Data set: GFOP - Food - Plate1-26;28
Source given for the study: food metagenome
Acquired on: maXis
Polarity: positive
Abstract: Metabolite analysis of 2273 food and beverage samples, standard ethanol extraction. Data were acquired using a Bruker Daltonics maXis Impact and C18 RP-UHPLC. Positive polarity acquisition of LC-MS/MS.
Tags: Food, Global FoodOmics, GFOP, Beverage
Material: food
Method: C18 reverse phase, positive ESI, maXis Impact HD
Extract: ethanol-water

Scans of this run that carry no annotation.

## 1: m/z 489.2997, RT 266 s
"mz","rel. int."
"183.1464","999"
"217.1303","505"
"120.0790","492"
"245.1246","482"
"211.1409","432"
"342.2332","374"
"245.1822","200"
"489.2992","166"
"184.1494","155"
"70.0641","147"
"86.0956","125"
"343.2351","77"
"246.1280","76"
"218.1335","75"
"358.2074","67"
"212.1427","67"
"121.0809","52"
"233.1606","47"
"229.1517","34"
"246.1863","27"
"126.0535","24"
"213.1166","23"

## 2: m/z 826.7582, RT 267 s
"mz","rel. int."
"405.2075","999"
"249.1554","764"
"136.0734","694"
"277.1503","386"
"389.1763","335"
"233.1252","274"
"568.2672","267"
"101.0695","266"
"261.1198","248"
"264.1297","248"
"464.7461","225"
"406.2089","222"
"826.7609","221"
"530.3323","168"
"446.1972","167"
"292.1248","148"
"242.1459","129"
"278.1508","123"
"175.1163","117"
"628.3369","105"
"645.3558","101"
"761.9208","100"

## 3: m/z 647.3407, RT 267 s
"mz","rel. int."
"169.1312","999"
"197.1253","482"
"647.3403","438"
"155.0795","199"
"136.0727","165"
"541.2675","161"
"310.2066","136"
"170.1332","128"
"101.0685","116"
"512.7551","112"
"492.7381","110"
"70.0648","109"
"464.2306","105"
"227.0984","103"
"541.7690","103"
"350.1937","94"
"582.8211","92"
"549.2831","91"
"410.2451","89"
"280.1617","89"
"633.8459","85"
"549.7845","83"

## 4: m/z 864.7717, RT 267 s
"mz","rel. int."
"405.2075","999"
"242.1463","731"
"264.1298","453"
"136.0724","408"
"389.1765","372"
"292.1252","364"
"233.1244","356"
"249.1560","341"
"261.1186","262"
"247.1038","232"
"277.1510","202"
"446.1957","190"
"101.0696","188"
"406.2132","185"
"464.7451","169"
"183.1461","161"
"86.0957","160"
"568.2689","155"
"131.1161","152"
"268.1613","136"
"516.2369","135"
"656.3288","129"

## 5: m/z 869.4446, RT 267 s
"mz","rel. int."
"242.1466","999"
"405.2064","606"
"264.1292","601"
"292.1237","491"
"389.1761","425"
"136.0730","378"
"261.1182","356"
"233.1249","316"
"869.4437","256"
"516.2391","242"
"247.1033","215"
"406.2088","208"
"183.1474","204"
"464.7479","196"
"101.0694","184"
"388.1832","175"
"533.2615","160"
"696.3256","160"
"268.1595","154"
"863.4431","148"
"446.1994","148"
"679.3053","146"

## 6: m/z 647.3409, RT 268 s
"mz","rel. int."
"169.1311","999"
"197.1248","595"
"647.3401","286"
"155.0792","219"
"70.0641","195"
"227.0977","157"
"120.0786","148"
"310.2075","144"
"428.2163","144"
"127.0854","128"
"181.0942","115"
"170.1336","113"
"492.7408","111"
"541.2650","111"
"350.1972","99"
"136.0716","97"
"372.7024","96"
"209.0881","94"
"233.1242","87"
"590.8035","87"
"410.2411","86"
"101.0692","85"

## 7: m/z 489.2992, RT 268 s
"mz","rel. int."
"183.1461","999"
"217.1302","616"
"120.0788","613"
"211.1409","507"
"245.1240","457"
"342.2334","412"
"245.1815","251"
"489.3009","221"
"86.0951","177"
"70.0651","162"
"184.1497","155"
"213.1547","144"
"218.1331","129"
"185.1596","121"
"343.2366","114"
"246.1266","111"
"279.1645","109"
"358.2057","72"
"116.0676","61"
"212.1435","57"
"136.0725","50"
"121.0825","45"

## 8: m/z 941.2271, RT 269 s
"mz","rel. int."
"405.2070","999"
"292.1251","833"
"941.2282","816"
"264.1302","789"
"389.1786","569"
"696.3256","532"
"533.2639","521"
"516.2374","475"
"388.1815","421"
"242.1458","393"
"233.1253","390"
"136.0738","385"
"679.3011","300"
"247.1041","292"
"261.1193","273"
"695.0237","217"
"446.1964","212"
"695.3596","206"
"183.1461","205"
"406.2098","201"
"586.3222","193"
"843.4556","189"

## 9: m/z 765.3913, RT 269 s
"mz","rel. int."
"244.1253","999"
"147.0732","180"
"245.1272","152"
"613.3235","102"
"213.1200","88"
"299.1302","86"
"655.3292","67"
"585.3302","59"
"235.1400","54"
"136.0732","49"
"346.1714","48"
"263.1353","46"
"412.2138","44"
"227.0979","43"
"281.1211","41"
"614.3256","39"
"403.1898","39"
"183.1462","39"
"212.0991","37"
"328.1606","34"
"586.3267","34"
"217.1297","33"

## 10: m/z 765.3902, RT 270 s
"mz","rel. int."
"244.1252","999"
"147.0727","189"
"245.1272","177"
"213.1184","82"
"613.3245","79"
"227.1000","69"
"655.3304","66"
"299.1320","65"
"281.1191","63"
"136.0733","63"
"217.1307","54"
"346.1677","51"
"212.1009","49"
"403.1931","46"
"235.1402","45"
"263.1354","41"
"585.3338","40"
"412.2099","38"
"614.3284","38"
"273.1395","36"
"70.0650","34"
"328.1633","33"

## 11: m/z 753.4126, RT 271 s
"mz","rel. int."
"229.1510","999"
"169.1297","949"
"197.1245","692"
"753.4130","687"
"258.1034","670"
"625.3672","647"
"624.8667","604"
"230.1096","573"
"744.4073","535"
"744.9091","442"
"240.0946","400"
"338.1302","337"
"437.1953","327"
"310.2062","288"
"212.0991","266"
"241.0779","257"
"745.4093","247"
"625.8693","246"
"409.2023","234"
"230.1548","217"
"567.3055","214"
"195.0742","211"

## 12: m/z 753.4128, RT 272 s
"mz","rel. int."
"229.1501","999"
"169.1303","955"
"258.1049","688"
"230.1100","651"
"197.1248","622"
"624.8666","611"
"625.3676","470"
"753.4127","445"
"744.4044","400"
"744.9086","370"
"212.0977","360"
"437.1986","358"
"338.1295","350"
"240.0932","316"
"310.2092","253"
"213.0847","240"
"409.2014","236"
"360.1829","207"
"120.0783","207"
"745.4113","206"
"241.0800","206"
"170.1338","202"

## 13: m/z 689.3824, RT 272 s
"mz","rel. int."
"229.1508","999"
"169.1307","599"
"199.1042","258"
"338.1297","258"
"437.1949","255"
"209.0887","251"
"197.1248","228"
"280.1621","225"
"360.1872","207"
"393.2419","198"
"689.3854","197"
"409.2015","182"
"227.0987","169"
"308.1530","162"
"326.1656","152"
"181.0954","149"
"263.1325","125"
"478.2531","125"
"155.0781","125"
"230.1524","115"
"116.0684","114"
"421.2380","102"

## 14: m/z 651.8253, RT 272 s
"mz","rel. int."
"230.1087","999"
"201.1208","366"
"173.1257","236"
"300.1866","218"
"613.3248","191"
"136.0719","179"
"245.1230","175"
"183.1477","138"
"585.3308","136"
"116.0692","109"
"133.0596","106"
"231.1121","106"
"213.0858","104"
"217.1300","95"
"235.1402","92"
"403.1899","89"
"159.0888","85"
"346.1668","84"
"284.1371","83"
"417.1742","78"
"256.1299","77"
"86.0954","76"

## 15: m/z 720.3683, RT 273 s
"mz","rel. int."
"242.1443","999"
"233.1236","404"
"389.1722","350"
"131.1154","300"
"399.1584","293"
"136.0724","286"
"386.6956","262"
"489.2575","253"
"405.2055","251"
"446.1939","242"
"183.1457","240"
"527.2141","201"
"86.0942","180"
"626.2861","178"
"261.1179","172"
"387.1940","160"
"147.1100","160"
"225.1179","146"
"101.0695","143"
"256.1407","136"
"155.0772","135"
"211.1399","135"

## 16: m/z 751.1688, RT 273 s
"mz","rel. int."
"120.0784","999"
"173.1241","391"
"245.1803","357"
"226.1523","340"
"86.0951","293"
"226.1155","236"
"634.4147","196"
"354.2044","192"
"201.1183","174"
"132.1010","169"
"425.2404","164"
"737.9323","156"
"101.0684","151"
"734.4073","151"
"475.7805","140"
"216.0944","137"
"305.1754","123"
"737.4279","113"
"121.0829","111"
"734.0671","110"
"734.7371","100"
"230.1096","99"

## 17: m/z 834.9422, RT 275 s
"mz","rel. int."
"292.1231","999"
"136.0724","838"
"229.1498","657"
"421.1638","586"
"834.9409","540"
"181.0938","473"
"625.3648","282"
"624.8625","266"
"197.1245","236"
"169.1297","230"
"275.0978","203"
"293.1262","155"
"422.1671","146"
"730.3596","123"
"689.3836","115"
"326.1648","112"
"258.1014","111"
"617.2736","108"
"264.1295","107"
"310.2056","86"
"404.1368","80"
"686.3826","74"

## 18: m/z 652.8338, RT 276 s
"mz","rel. int."
"430.2197","999"
"212.0988","602"
"136.0728","600"
"413.1960","513"
"613.3196","482"
"346.1697","416"
"299.1286","406"
"235.1369","374"
"585.3306","353"
"217.1330","308"
"245.1240","307"
"173.1251","263"
"183.1466","232"
"431.2241","229"
"263.1339","226"
"412.2139","216"
"219.1330","206"
"328.1602","198"
"403.1905","196"
"586.3315","176"
"132.1006","169"
"230.1107","160"

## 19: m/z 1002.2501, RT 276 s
"mz","rel. int."
"1002.2496","999"
"940.4355","297"
"389.1745","229"
"777.3762","204"
"693.3141","181"
"693.8160","150"
"941.4404","150"
"183.1452","129"
"695.3514","126"
"136.0726","117"
"649.3196","111"
"695.0173","101"
"536.2394","99"
"778.3797","97"
"240.1656","92"
"233.1231","85"
"842.9457","82"
"155.0780","81"
"695.6859","75"
"874.1234","74"
"893.1340","74"
"373.1794","74"

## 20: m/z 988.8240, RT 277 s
"mz","rel. int."
"988.8231","999"
"389.1731","259"
"521.7615","193"
"940.4372","190"
"777.3751","163"
"183.1445","162"
"226.1145","156"
"373.1808","144"
"136.0722","144"
"649.3214","140"
"155.0782","135"
"522.2678","117"
"536.2409","112"
"693.8167","111"
"233.1230","106"
"240.1661","103"
"693.3156","103"
"941.4371","102"
"405.2038","95"
"268.1608","91"
"644.3682","87"
"217.1293","86"

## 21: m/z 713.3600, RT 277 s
"mz","rel. int."
"136.0719","999"
"389.1738","470"
"233.1233","325"
"226.1124","300"
"101.0689","295"
"183.1446","287"
"211.1387","267"
"155.0774","249"
"268.1592","245"
"351.1953","241"
"464.7455","232"
"649.3199","225"
"536.2383","215"
"502.2540","214"
"70.0652","211"
"530.3317","165"
"310.2063","161"
"292.1239","142"
"373.1808","138"
"645.3516","135"
"137.0763","135"
"240.1655","127"

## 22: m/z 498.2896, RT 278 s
"mz","rel. int."
"171.1456","999"
"342.1746","883"
"116.0684","746"
"199.1394","705"
"120.0775","599"
"245.1230","442"
"455.2570","436"
"427.2619","411"
"217.1286","361"
"227.0976","360"
"226.1122","296"
"195.1082","294"
"197.1247","256"
"343.1813","245"
"358.2050","218"
"167.1142","185"
"126.0521","155"
"456.2609","151"
"314.1811","149"
"86.0950","145"
"395.2535","139"
"172.1474","134"

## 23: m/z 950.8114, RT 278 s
"mz","rel. int."
"950.8112","999"
"928.4800","421"
"389.1747","362"
"464.7430","310"
"136.0733","261"
"940.4401","247"
"183.1460","240"
"226.1133","225"
"372.2167","222"
"929.4796","205"
"777.3779","200"
"530.3297","196"
"693.3154","194"
"941.4405","160"
"693.8163","153"
"373.1787","153"
"233.1232","152"
"681.3878","151"
"649.3223","151"
"101.0683","144"
"240.1632","142"
"211.1398","139"

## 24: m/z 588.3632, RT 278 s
"mz","rel. int."
"245.1236","999"
"217.1295","693"
"211.1398","567"
"358.2045","548"
"183.1452","527"
"588.3646","401"
"471.2854","305"
"324.2220","282"
"120.0785","248"
"231.1654","229"
"441.2979","225"
"86.0939","185"
"246.1254","172"
"136.0726","166"
"359.2058","158"
"173.1247","139"
"443.2943","129"
"218.1315","129"
"199.1746","125"
"472.2879","112"
"227.1694","102"
"70.0641","99"

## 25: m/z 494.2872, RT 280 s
"mz","rel. int."
"136.0725","999"
"129.0993","206"
"193.0939","167"
"137.0751","133"
"249.1539","124"
"86.0952","85"
"258.1036","78"
"371.1874","65"
"221.0889","55"
"277.1478","55"
"260.1945","50"
"147.1103","49"
"388.2819","47"
"334.1707","45"
"242.1813","43"
"119.0468","42"
"116.0675","42"
"84.0428","41"
"91.0529","40"
"342.1745","39"
"199.1407","39"
"242.1469","39"

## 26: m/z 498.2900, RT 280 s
"mz","rel. int."
"136.0726","999"
"342.1741","433"
"171.1459","321"
"199.1398","304"
"120.0753","302"
"137.0748","299"
"245.1212","201"
"116.0689","195"
"193.0926","184"
"427.2654","153"
"455.2585","145"
"217.1269","133"
"227.0981","126"
"129.0989","121"
"84.0427","118"
"358.2038","111"
"197.1250","108"
"456.2617","108"
"226.1132","106"
"249.1513","97"
"70.0670","93"
"195.1063","90"

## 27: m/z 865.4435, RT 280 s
"mz","rel. int."
"244.1240","999"
"516.2360","307"
"388.1795","287"
"389.1767","197"
"405.2044","190"
"245.1273","161"
"242.1440","152"
"300.1856","130"
"147.0732","121"
"136.0732","119"
"233.1234","116"
"679.2935","114"
"360.1856","100"
"517.2383","91"
"261.1180","91"
"101.0690","87"
"464.7416","84"
"656.3282","83"
"201.1200","78"
"86.0951","75"
"264.1283","73"
"655.3258","67"

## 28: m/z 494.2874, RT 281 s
"mz","rel. int."
"136.0726","999"
"193.0941","178"
"249.1555","159"
"129.1000","148"
"137.0768","141"
"86.0947","133"
"243.1302","90"
"371.1872","78"
"334.1686","74"
"119.0450","67"
"260.1926","52"
"258.1009","42"
"277.1501","41"
"120.0773","40"
"147.1101","38"
"213.1174","38"
"355.2650","38"
"215.1344","37"
"242.1462","36"
"240.0921","36"
"101.0681","35"
"242.1789","34"

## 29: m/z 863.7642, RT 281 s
"mz","rel. int."
"244.1238","999"
"516.2364","740"
"388.1795","651"
"389.1798","508"
"136.0731","432"
"405.2056","390"
"242.1450","388"
"233.1226","318"
"261.1172","308"
"101.0688","299"
"86.0953","285"
"679.2927","244"
"360.1839","218"
"183.1468","213"
"446.1979","186"
"264.1284","184"
"530.3329","176"
"245.1259","174"
"761.4161","166"
"517.2342","161"
"761.9162","152"
"488.2421","143"

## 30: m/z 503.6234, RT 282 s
"mz","rel. int."
"136.0725","999"
"249.1548","149"
"193.0912","114"
"221.0854","102"
"253.1628","89"
"137.0783","83"
"86.0945","78"
"119.0465","63"
"227.1687","57"
"277.1503","54"
"334.1682","50"
"147.0737","45"
"261.1545","41"
"355.2750","41"
"215.1322","38"
"371.1847","38"
"335.1732","36"
"353.1765","35"
"120.0771","34"
"129.0998","34"
"91.0536","33"
"199.1770","33"

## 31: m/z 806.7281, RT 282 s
"mz","rel. int."
"392.1848","999"
"323.1642","765"
"640.3528","591"
"410.1943","463"
"298.1694","428"
"159.1092","396"
"583.2339","375"
"453.1979","331"
"295.1341","321"
"226.1123","279"
"120.0780","265"
"295.1698","234"
"187.1046","218"
"183.1462","213"
"231.1650","205"
"393.1870","203"
"212.1346","202"
"641.3562","200"
"491.2515","200"
"601.7792","171"
"313.1447","170"
"136.0732","170"

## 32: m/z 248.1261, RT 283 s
"mz","rel. int."
"133.0293","999"
"150.0546","729"
"104.0501","611"
"154.1182","298"
"200.1244","290"
"124.1089","163"
"102.0537","135"
"99.0792","72"
"87.0251","71"
"61.0111","46"
"106.0495","39"
"134.0297","34"
"71.0821","34"
"155.1227","32"
"135.0246","31"
"151.0556","29"

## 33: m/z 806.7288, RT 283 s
"mz","rel. int."
"392.1835","999"
"323.1652","847"
"640.3473","571"
"410.1968","519"
"298.1693","476"
"583.2348","415"
"226.1138","383"
"453.1968","357"
"295.1353","352"
"187.1030","313"
"120.0781","288"
"183.1458","285"
"159.1087","272"
"280.1589","265"
"136.0728","258"
"326.2033","257"
"601.7794","241"
"455.1790","239"
"393.1852","238"
"313.1431","235"
"211.1400","231"
"181.0929","229"

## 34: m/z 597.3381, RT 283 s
"mz","rel. int."
"496.3033","999"
"397.2357","870"
"298.1689","711"
"116.0674","579"
"342.1735","547"
"226.1138","502"
"227.0982","437"
"455.2563","344"
"497.3071","329"
"297.1800","315"
"583.3101","304"
"197.1250","249"
"593.3516","241"
"296.1891","232"
"199.1029","218"
"86.0941","193"
"398.2389","182"
"245.1220","174"
"468.3073","174"
"345.7065","172"
"120.0777","164"
"242.1439","158"

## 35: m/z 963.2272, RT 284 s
"mz","rel. int."
"389.1772","999"
"136.0730","959"
"940.4342","813"
"941.4373","651"
"430.2173","632"
"233.1240","578"
"777.3773","537"
"693.3148","396"
"183.1452","345"
"519.2466","342"
"261.1183","327"
"268.1604","326"
"101.0683","320"
"470.7217","290"
"226.1142","282"
"278.1464","268"
"367.2267","267"
"155.0783","243"
"848.4196","228"
"778.3776","227"
"133.0586","217"
"536.2418","208"

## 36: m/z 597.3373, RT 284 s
"mz","rel. int."
"496.3029","999"
"397.2357","964"
"298.1698","821"
"116.0676","728"
"342.1751","603"
"226.1138","478"
"227.0983","451"
"297.1836","327"
"455.2571","321"
"497.3058","313"
"593.3513","310"
"86.0946","308"
"197.1237","308"
"296.1901","272"
"120.0783","270"
"369.2427","249"
"199.1033","248"
"101.0690","241"
"583.3091","240"
"427.2617","219"
"398.2386","191"
"478.2926","163"

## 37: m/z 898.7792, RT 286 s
"mz","rel. int."
"772.3821","999"
"389.1760","699"
"183.1455","574"
"886.4241","535"
"777.3752","515"
"136.0732","462"
"773.3889","451"
"693.3149","353"
"240.1660","337"
"654.8543","300"
"233.1245","297"
"211.1405","293"
"268.1600","288"
"693.8178","286"
"887.4246","246"
"155.0779","241"
"489.2548","237"
"226.1146","226"
"519.2489","224"
"261.1161","219"
"649.3209","198"
"655.3569","195"

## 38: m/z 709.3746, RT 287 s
"mz","rel. int."
"430.2192","999"
"212.0997","915"
"136.0726","814"
"213.1567","526"
"413.1921","404"
"613.3189","356"
"185.1602","351"
"585.3264","323"
"299.1265","320"
"219.1302","252"
"129.1006","209"
"86.0948","202"
"217.1304","202"
"431.2245","200"
"183.1474","190"
"403.1889","165"
"328.1597","159"
"412.2102","154"
"213.1043","145"
"115.0841","141"
"586.3356","140"
"346.1661","137"

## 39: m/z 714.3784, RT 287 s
"mz","rel. int."
"263.1331","999"
"311.1659","420"
"339.1584","381"
"136.0726","277"
"229.1484","213"
"86.0939","202"
"430.2224","183"
"264.1346","154"
"312.1681","122"
"110.0685","119"
"226.1486","112"
"129.0998","107"
"101.0676","101"
"245.1197","100"
"183.1484","97"
"431.2177","94"
"424.2424","90"
"452.2402","86"
"714.3752","86"
"185.1613","84"
"376.2141","74"
"216.0935","73"

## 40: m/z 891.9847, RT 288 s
"mz","rel. int."
"292.1228","999"
"891.9850","942"
"136.0728","743"
"421.1631","742"
"342.2313","463"
"181.0937","379"
"681.4047","342"
"681.9072","240"
"197.1245","228"
"211.1405","191"
"275.0977","186"
"169.1312","183"
"730.3635","183"
"422.1668","180"
"293.1265","174"
"183.1450","165"
"617.2809","162"
"258.1031","139"
"310.2057","118"
"682.4093","116"
"264.1284","109"
"746.4245","108"

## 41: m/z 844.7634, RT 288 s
"mz","rel. int."
"290.0812","999"
"583.3132","722"
"698.3737","666"
"204.0822","600"
"186.0720","461"
"302.1450","449"
"126.0522","362"
"342.1758","345"
"455.2576","311"
"116.0685","294"
"227.0980","282"
"242.1446","243"
"699.3778","241"
"366.1338","236"
"767.4476","228"
"308.0925","221"
"584.3148","216"
"472.2825","213"
"274.0865","213"
"541.2869","201"
"226.1124","194"
"144.0627","188"

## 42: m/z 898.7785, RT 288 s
"mz","rel. int."
"772.3824","999"
"389.1752","761"
"183.1451","645"
"136.0722","595"
"886.4253","529"
"773.3920","527"
"777.3805","443"
"155.0763","402"
"654.8564","381"
"887.4284","356"
"211.1404","351"
"240.1645","314"
"233.1254","312"
"310.2039","286"
"527.2226","280"
"693.3127","275"
"226.1116","266"
"683.3613","264"
"693.8165","240"
"386.6954","227"
"268.1647","217"
"489.2589","214"

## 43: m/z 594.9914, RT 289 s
"mz","rel. int."
"136.0732","999"
"292.1231","519"
"181.0927","518"
"169.1293","340"
"183.1447","322"
"86.0955","278"
"188.0671","253"
"421.1621","215"
"197.1224","201"
"132.1000","193"
"70.0637","180"
"211.1393","171"
"159.0893","167"
"182.0983","146"
"275.0963","146"
"244.1246","141"
"264.1322","121"
"518.2147","106"
"213.1538","105"
"215.1334","104"
"293.1285","103"
"209.0874","102"

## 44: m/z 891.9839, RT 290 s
"mz","rel. int."
"292.1219","999"
"136.0724","794"
"891.9819","649"
"421.1631","562"
"181.0931","419"
"342.2311","409"
"681.4023","287"
"197.1239","285"
"293.1285","249"
"211.1393","227"
"681.9070","227"
"183.1441","227"
"730.3598","224"
"275.0961","222"
"258.1036","217"
"422.1690","159"
"310.2061","142"
"169.1290","141"
"264.1272","135"
"404.1350","126"
"617.2814","124"
"86.0936","96"

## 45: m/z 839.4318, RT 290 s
"mz","rel. int."
"274.0865","999"
"583.3118","744"
"204.0832","610"
"698.3741","499"
"186.0722","453"
"292.0979","380"
"126.0521","348"
"342.1736","333"
"455.2586","333"
"116.0688","302"
"227.0972","289"
"226.1133","281"
"767.4515","241"
"584.3129","229"
"699.3765","213"
"144.0618","208"
"197.0410","200"
"138.0524","194"
"366.1299","189"
"275.0890","178"
"541.2866","178"
"136.0730","166"

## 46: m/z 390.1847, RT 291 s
"mz","rel. int."
"193.0677","999"
"322.1230","464"
"390.1832","199"
"192.0597","147"
"198.1235","127"
"194.0697","95"
"323.1262","86"
"130.0617","70"
"191.0530","59"
"165.0728","55"
"162.0256","34"
"163.0596","30"
"108.0525","28"
"199.1292","23"
"334.1244","21"
"324.1289","17"
"156.0792","14"
"183.1007","13"
"109.0598","13"
"149.0777","13"
"131.0678","12"
"122.0684","11"

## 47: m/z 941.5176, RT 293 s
"mz","rel. int."
"941.5170","999"
"292.1235","990"
"421.1635","740"
"136.0729","644"
"441.2983","343"
"181.0937","320"
"730.9387","251"
"730.3612","237"
"825.9362","227"
"197.1249","218"
"731.4376","216"
"231.1656","189"
"275.0972","180"
"211.1394","177"
"617.2808","175"
"293.1272","174"
"169.1306","171"
"615.8569","162"
"826.4377","161"
"183.1455","151"
"324.2214","149"
"882.4766","145"

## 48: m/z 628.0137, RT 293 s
"mz","rel. int."
"136.0725","999"
"292.1212","618"
"181.0935","417"
"169.1316","276"
"421.1614","263"
"231.1628","246"
"86.0940","194"
"275.0954","185"
"197.1247","162"
"183.1457","149"
"137.0775","112"
"182.0986","94"
"232.1734","94"
"211.1404","93"
"70.0636","91"
"293.1274","89"
"625.0184","87"
"615.8600","84"
"258.1028","83"
"226.1120","78"
"510.7899","78"
"467.2641","77"

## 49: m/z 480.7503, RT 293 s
"mz","rel. int."
"136.0728","999"
"181.0933","287"
"292.1232","249"
"169.1305","193"
"421.1628","151"
"147.0405","136"
"457.7222","130"
"137.0740","130"
"155.0786","117"
"86.0951","104"
"264.1290","95"
"458.7257","95"
"119.0465","93"
"275.0953","88"
"293.1249","79"
"91.0518","79"
"355.1546","75"
"409.6969","64"
"424.1874","64"
"468.7480","61"
"422.1591","58"
"338.1263","57"

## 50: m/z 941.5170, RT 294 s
"mz","rel. int."
"941.5170","999"
"292.1230","707"
"421.1630","568"
"136.0726","384"
"441.2983","259"
"181.0935","228"
"730.9368","219"
"730.3626","186"
"731.4381","164"
"825.9370","132"
"617.2802","131"
"197.1250","131"
"231.1656","126"
"169.1302","125"
"882.4782","125"
"293.1258","122"
"422.1661","120"
"826.4386","118"
"211.1393","116"
"882.9780","116"
"275.0970","115"
"615.8581","92"

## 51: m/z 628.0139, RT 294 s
"mz","rel. int."
"136.0725","999"
"292.1231","735"
"181.0937","553"
"231.1657","382"
"421.1646","357"
"169.1301","315"
"86.0952","274"
"197.1239","221"
"275.0956","176"
"183.1451","164"
"258.1041","143"
"293.1274","135"
"264.1286","111"
"422.1656","105"
"211.1406","96"
"118.0835","95"
"137.0764","92"
"258.0724","88"
"182.0952","79"
"510.7908","78"
"70.0641","78"
"617.2802","76"

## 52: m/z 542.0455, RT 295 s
"mz","rel. int."
"187.1042","999"
"136.0724","632"
"129.0990","346"
"142.0831","267"
"469.7314","230"
"86.0945","193"
"233.1605","167"
"188.1072","161"
"388.2825","137"
"470.2244","137"
"147.1081","124"
"258.1020","122"
"359.6891","120"
"242.1823","118"
"223.1501","114"
"102.0532","98"
"402.1955","94"
"501.3704","87"
"371.1852","87"
"137.0771","85"
"401.2737","82"
"127.0839","78"

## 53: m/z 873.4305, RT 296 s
"mz","rel. int."
"219.1289","999"
"323.1639","892"
"392.1838","701"
"410.1951","642"
"491.2505","519"
"201.1180","497"
"298.1705","464"
"509.2628","394"
"120.0774","390"
"229.1491","385"
"226.1143","346"
"622.3434","340"
"173.1256","330"
"280.1600","327"
"86.0943","326"
"332.2101","322"
"136.0725","320"
"601.7803","317"
"453.1998","310"
"840.4643","306"
"583.2319","298"
"211.1378","285"

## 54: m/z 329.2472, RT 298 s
"mz","rel. int."
"329.2480","999"
"158.0887","812"
"175.1155","687"
"270.2003","507"
"116.0673","471"
"312.2218","284"
"130.0947","195"
"112.0820","172"
"155.1407","142"
"70.0631","111"
"172.1650","93"
"271.2029","84"
"95.0840","73"
"115.0830","69"
"159.0780","66"
"269.2153","62"
"149.0571","56"
"114.1006","48"
"113.0655","47"
"226.2139","45"
"85.0983","40"
"97.0718","39"

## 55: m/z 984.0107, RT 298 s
"mz","rel. int."
"527.2724","999"
"323.1654","585"
"298.1698","544"
"340.1543","503"
"229.1481","429"
"226.1130","400"
"183.1462","381"
"120.0776","357"
"205.1135","333"
"136.0721","326"
"870.4417","325"
"453.2363","322"
"875.4459","290"
"211.1377","281"
"528.2729","279"
"226.1494","270"
"869.9452","264"
"181.0937","253"
"280.1588","253"
"681.3872","247"
"245.1239","238"
"738.8795","237"

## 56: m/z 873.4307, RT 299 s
"mz","rel. int."
"136.0719","999"
"120.0777","758"
"323.1634","738"
"183.1452","590"
"86.0946","529"
"298.1697","498"
"211.1412","494"
"226.1140","448"
"280.1581","431"
"392.1852","407"
"197.1251","390"
"219.1283","368"
"129.0995","366"
"226.1493","366"
"169.1304","347"
"410.1942","326"
"101.0687","321"
"292.1251","299"
"681.3711","297"
"201.1190","288"
"372.2198","286"
"70.0644","284"

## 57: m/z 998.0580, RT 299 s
"mz","rel. int."
"998.0552","999"
"405.2038","606"
"534.2445","506"
"258.1031","450"
"441.2974","366"
"249.1540","320"
"277.1481","215"
"136.0724","202"
"101.0683","190"
"843.4441","179"
"730.3636","178"
"730.9354","172"
"292.1218","168"
"535.2491","167"
"231.1659","152"
"211.1395","151"
"731.4363","151"
"882.9770","148"
"406.2053","145"
"882.4775","145"
"421.1622","134"
"183.1452","128"

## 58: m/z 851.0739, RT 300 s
"mz","rel. int."
"136.0722","999"
"169.1301","585"
"120.0780","512"
"197.1243","447"
"700.0580","413"
"129.0993","358"
"211.1406","340"
"786.7747","324"
"342.2317","318"
"183.1449","318"
"749.0804","303"
"700.3903","298"
"681.4016","288"
"699.7215","261"
"292.1219","251"
"226.1143","244"
"86.0945","221"
"824.4629","221"
"310.2058","217"
"181.0936","215"
"258.1021","210"
"101.0694","210"

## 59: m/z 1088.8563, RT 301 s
"mz","rel. int."
"964.8522","999"
"730.9374","968"
"964.5187","953"
"731.4393","893"
"441.2971","876"
"231.1650","819"
"136.0721","814"
"964.1813","636"
"197.1239","623"
"786.7712","620"
"965.1865","617"
"169.1294","598"
"699.7252","566"
"211.1397","550"
"786.4368","535"
"120.0782","493"
"700.0558","490"
"824.4665","489"
"537.3640","479"
"731.9420","456"
"749.0795","455"
"787.1057","443"

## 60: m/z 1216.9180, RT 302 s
"mz","rel. int."
"1135.2684","999"
"1135.6035","973"
"730.9366","932"
"1151.6670","822"
"441.2968","746"
"957.5227","720"
"731.4377","673"
"1216.9174","618"
"1135.9349","596"
"995.2151","581"
"1134.9352","578"
"957.8583","576"
"919.8257","557"
"957.1875","486"
"1152.6713","473"
"995.5481","459"
"731.9414","407"
"1136.2682","397"
"786.9603","380"
"1094.6458","374"
"920.1640","370"
"870.8052","367"

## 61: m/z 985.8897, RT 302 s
"mz","rel. int."
"136.0724","999"
"197.1239","680"
"228.1291","635"
"169.1282","628"
"226.1514","614"
"231.1648","612"
"211.1388","584"
"183.1462","548"
"200.1350","495"
"120.0770","493"
"527.2683","445"
"441.2948","442"
"201.1186","441"
"86.0954","424"
"226.1135","390"
"957.5222","388"
"840.4637","380"
"173.1248","374"
"292.1219","373"
"731.4419","366"
"101.0681","361"
"310.2063","357"

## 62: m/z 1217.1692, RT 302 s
"mz","rel. int."
"730.9375","999"
"1135.2684","981"
"1135.6018","847"
"1151.6683","806"
"441.2969","797"
"957.5226","734"
"731.4380","678"
"957.8552","601"
"1217.1686","595"
"1134.9326","551"
"1135.9347","551"
"1152.6722","506"
"995.5504","495"
"957.1876","494"
"995.2128","486"
"919.8278","477"
"994.8813","414"
"870.8044","413"
"787.4570","406"
"1092.2567","386"
"1094.6472","374"
"786.9586","363"

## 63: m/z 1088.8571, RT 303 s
"mz","rel. int."
"340.1541","999"
"300.1847","774"
"453.2349","533"
"971.0024","531"
"970.4997","446"
"201.1188","435"
"566.3148","428"
"463.2456","383"
"229.1497","369"
"226.1140","317"
"971.5065","285"
"730.9392","269"
"231.1636","254"
"567.3201","247"
"169.1286","241"
"681.3763","238"
"969.9927","237"
"425.2425","237"
"136.0722","233"
"964.5207","226"
"341.1549","219"
"1075.5580","218"
